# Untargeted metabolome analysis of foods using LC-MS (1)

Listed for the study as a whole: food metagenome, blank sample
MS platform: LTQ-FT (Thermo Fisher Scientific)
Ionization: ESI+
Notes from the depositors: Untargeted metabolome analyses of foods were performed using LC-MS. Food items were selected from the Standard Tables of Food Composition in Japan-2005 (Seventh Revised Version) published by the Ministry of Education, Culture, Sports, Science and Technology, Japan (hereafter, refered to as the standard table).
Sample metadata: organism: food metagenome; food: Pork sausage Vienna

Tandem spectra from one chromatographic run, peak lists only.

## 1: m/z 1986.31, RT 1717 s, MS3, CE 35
	1984.2112 ... 294
	1980.8767 ... 458
	1979.5088 ... 200
	1975.0291 ... 271
	1968.0857 ... 549
	1961.5825 ... 1000
	1948.3513 ... 586
	1937.9192 ... 172
	1923.6514 ... 121
	1919.4839 ... 132
	1885.5476 ... 303
	1883.4570 ... 117
	1879.4355 ... 347
	1813.1865 ... 181

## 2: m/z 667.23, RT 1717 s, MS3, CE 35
	638.1326 ... 216
	636.0443 ... 37
	601.8452 ... 1000
	596.2793 ... 121
	594.5757 ... 240
	578.6467 ... 313
	576.1002 ... 121
	514.3052 ... 241
	507.3502 ... 274
	436.5851 ... 132
	215.8209 ... 98
	196.9879 ... 142

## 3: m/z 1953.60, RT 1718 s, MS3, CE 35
	1949.2246 ... 680
	1946.5603 ... 235
	1934.2935 ... 710
	1929.6655 ... 487
	1929.0652 ... 332
	1927.8596 ... 252
	1918.0876 ... 1000
	1884.7991 ... 132
	1883.2837 ... 128
	1871.5576 ... 128
	1836.9768 ... 317
	1835.6055 ... 488
	1791.5588 ... 281
	1776.9990 ... 853

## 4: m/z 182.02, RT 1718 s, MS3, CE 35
	164.9905 ... 1000
	136.0506 ... 196

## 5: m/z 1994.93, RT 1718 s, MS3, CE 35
	1988.4585 ... 216
	1975.2529 ... 115
	1971.1758 ... 172
	1963.4783 ... 1000
	1954.3479 ... 494
	1950.3816 ... 687
	1945.0168 ... 120
	1944.0247 ... 123
	1940.7253 ... 128
	1933.1309 ... 333
	1921.2961 ... 328
	1869.4863 ... 963
	1859.8538 ... 142
	1852.4680 ... 546

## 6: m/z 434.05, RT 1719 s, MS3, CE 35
	413.3256 ... 454
	408.9878 ... 132
	408.0578 ... 798
	338.0630 ... 490
	335.0366 ... 735
	257.1850 ... 539
	240.0910 ... 797
	237.6881 ... 209
	169.0968 ... 1000
	140.9799 ... 213

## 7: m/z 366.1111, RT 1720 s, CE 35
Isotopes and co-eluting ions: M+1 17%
	356.9565 ... 43
	349.0426 ... 1000

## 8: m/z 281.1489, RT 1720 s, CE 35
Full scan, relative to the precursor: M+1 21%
	264.1351 ... 149
	262.9713 ... 115
	235.1564 ... 153
	181.9986 ... 1000
	136.0033 ... 159

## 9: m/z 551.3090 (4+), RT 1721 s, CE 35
	1984.6437 ... 190
	1968.2224 ... 498
	1947.9530 ... 484
	1944.1824 ... 115
	1938.1554 ... 100
	1869.5261 ... 114
	652.3325 ... 93
	648.9940 ... 229
	612.1329 ... 204
	591.7235 ... 1000
	542.6175 ... 247
	511.9648 ... 265
	431.1814 ... 149
	413.0948 ... 88

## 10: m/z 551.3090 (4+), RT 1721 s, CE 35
	1991.0105 ... 925
	1982.8298 ... 257
	1899.7804 ... 626
	1869.6132 ... 468
	1640.6663 ... 239
	649.1071 ... 242
	647.7480 ... 117
	612.2060 ... 201
	591.5789 ... 1000
	542.4905 ... 314
	519.4631 ... 101
	511.9702 ... 205
	446.2308 ... 117
	413.0920 ... 162

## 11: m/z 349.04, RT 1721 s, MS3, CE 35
	331.1275 ... 183
	321.1310 ... 130
	316.2042 ... 46
	304.9782 ... 333
	303.1955 ... 76
	277.1532 ... 89
	254.9523 ... 64
	234.0490 ... 312
	216.2795 ... 35
	211.0859 ... 182
	208.0333 ... 1000
	207.4007 ... 80
	205.8953 ... 45
	113.9003 ... 188

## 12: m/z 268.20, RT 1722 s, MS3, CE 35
	252.1512 ... 57
	212.1317 ... 1000

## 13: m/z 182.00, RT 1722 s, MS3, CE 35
	165.0377 ... 1000
	135.9526 ... 134

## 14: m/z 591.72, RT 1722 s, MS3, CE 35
	579.8870 ... 160
	577.1479 ... 98
	563.6652 ... 309
	550.3218 ... 252
	543.0404 ... 680
	535.7456 ... 1000
	529.6778 ... 462
	512.1929 ... 234
	505.9791 ... 358
	479.4233 ... 561
	382.2690 ... 148
	275.2257 ... 92
	240.1757 ... 576
	211.9977 ... 87

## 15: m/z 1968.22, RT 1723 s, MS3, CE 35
	1962.8630 ... 101
	1949.7961 ... 126
	1945.2712 ... 1000
	1942.8682 ... 162
	1930.4797 ... 530
	1921.0952 ... 89
	1911.0806 ... 161
	1904.0969 ... 134
	1897.8728 ... 130
	1896.8792 ... 304
	1890.9182 ... 217
	1879.0754 ... 131
	1878.1223 ... 401
	1829.1396 ... 61

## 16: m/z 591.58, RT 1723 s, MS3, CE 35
	574.7151 ... 87
	550.1351 ... 195
	548.9966 ... 729
	542.7910 ... 480
	535.6642 ... 1000
	529.6132 ... 130
	511.7648 ... 615
	499.5843 ... 237
	479.6960 ... 90
	463.0876 ... 196
	386.6353 ... 82
	283.4472 ... 87
	275.6755 ... 132
	240.1178 ... 396

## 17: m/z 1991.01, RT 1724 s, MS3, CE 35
	1985.2517 ... 45
	1976.2351 ... 87
	1971.9973 ... 1000
	1963.2266 ... 40
	1945.5930 ... 72
	1940.7710 ... 48
	1939.7327 ... 101
	1933.1970 ... 102

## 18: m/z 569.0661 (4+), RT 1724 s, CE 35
	1988.9476 ... 168
	1958.2660 ... 80
	1953.6385 ... 91
	1935.4283 ... 76
	683.7322 ... 105
	682.9675 ... 107
	672.5986 ... 122
	638.9430 ... 89
	615.3364 ... 1000
	537.0162 ... 59
	535.5101 ... 79
	456.0057 ... 65
	431.1799 ... 116
	413.1247 ... 124

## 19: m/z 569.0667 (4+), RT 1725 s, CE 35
	1979.7474 ... 78
	1978.0065 ... 74
	1954.9039 ... 72
	1925.3069 ... 60
	1917.0579 ... 50
	1893.0958 ... 79
	683.2693 ... 147
	672.6337 ... 80
	638.9380 ... 85
	615.3787 ... 1000
	535.6386 ... 103
	455.7312 ... 52
	431.0809 ... 78
	413.1511 ... 93

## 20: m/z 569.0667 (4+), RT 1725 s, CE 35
	1999.6693 ... 250
	1988.9269 ... 166
	1985.9723 ... 59
	683.6972 ... 43
	683.0607 ... 179
	672.6347 ... 152
	638.9003 ... 102
	615.2901 ... 1000
	560.3319 ... 66
	535.5812 ... 114
	532.4579 ... 47
	455.8079 ... 45
	431.0529 ... 74
	413.1798 ... 101

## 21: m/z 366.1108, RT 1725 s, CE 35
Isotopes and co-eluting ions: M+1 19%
	349.1136 ... 1000

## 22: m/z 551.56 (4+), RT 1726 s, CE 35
	1987.4850 ... 97
	1966.6254 ... 169
	1952.8221 ... 73
	1916.2235 ... 169
	648.9332 ... 223
	647.6936 ... 195
	615.3621 ... 108
	591.6437 ... 1000
	542.5571 ... 193
	519.3051 ... 136
	511.8722 ... 189
	446.3021 ... 65
	431.1426 ... 87
	413.1883 ... 142

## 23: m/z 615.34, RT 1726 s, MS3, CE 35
	600.7770 ... 183
	594.7830 ... 72
	585.4023 ... 573
	578.9752 ... 137
	559.8524 ... 159
	559.2282 ... 1000
	536.5450 ... 100
	535.5445 ... 513
	523.2946 ... 197
	506.7348 ... 128
	479.3548 ... 326
	451.0071 ... 114
	377.4243 ... 149
	240.1285 ... 288

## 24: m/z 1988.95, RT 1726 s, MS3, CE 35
	1985.9490 ... 271
	1976.5771 ... 253
	1971.1460 ... 127
	1968.6594 ... 147
	1953.7739 ... 88
	1951.0391 ... 120
	1944.8196 ... 76
	1934.8545 ... 119
	1922.3010 ... 273
	1918.1091 ... 77
	1909.7151 ... 1000
	1907.5283 ... 115
	1879.3975 ... 66
	1870.7449 ... 103

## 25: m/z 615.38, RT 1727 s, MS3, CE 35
	599.3018 ... 245
	585.8973 ... 330
	559.4419 ... 1000
	535.6251 ... 345
	481.5635 ... 53
	480.5513 ... 67
	479.3027 ... 61
	346.3372 ... 61
	240.0205 ... 365
	218.2025 ... 79

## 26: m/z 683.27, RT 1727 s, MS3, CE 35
	674.0873 ... 112
	639.6768 ... 834
	638.5336 ... 1000
	634.5737 ... 147
	599.5864 ... 181
	574.4991 ... 108
	554.7132 ... 735
	319.5134 ... 198
	309.7793 ... 191
	219.6125 ... 246

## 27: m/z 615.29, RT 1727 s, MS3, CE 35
	586.2046 ... 220
	585.3989 ... 100
	574.4827 ... 269
	559.1456 ... 1000
	535.4855 ... 159
	479.2592 ... 153
	337.2078 ... 92
	311.3682 ... 115
	240.2982 ... 392

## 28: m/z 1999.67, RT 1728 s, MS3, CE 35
	1992.7156 ... 57
	1990.8481 ... 38
	1989.8650 ... 70
	1988.7439 ... 252
	1965.6057 ... 41
	1963.2483 ... 91
	1958.9307 ... 187
	1950.4170 ... 79
	1946.6008 ... 1000
	1933.1882 ... 45
	1925.7358 ... 308
	1913.0903 ... 62
	1870.6587 ... 212
	1824.3984 ... 146

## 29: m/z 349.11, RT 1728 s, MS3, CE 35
	331.0891 ... 288
	322.0634 ... 31
	321.1087 ... 99
	305.1437 ... 310
	303.1168 ... 97
	277.1791 ... 34
	255.1014 ... 109
	234.0241 ... 376
	216.2915 ... 52
	211.0478 ... 349
	208.0408 ... 1000
	193.0867 ... 42
	160.0610 ... 31
	113.8862 ... 214

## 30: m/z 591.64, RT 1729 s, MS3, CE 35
	580.1869 ... 72
	579.4328 ... 81
	563.8159 ... 125
	556.5402 ... 98
	549.1137 ... 291
	542.7935 ... 158
	536.5958 ... 56
	535.4413 ... 1000
	512.0118 ... 229
	505.7661 ... 66
	479.2170 ... 56
	432.8564 ... 137
	414.7640 ... 75
	240.2222 ... 223
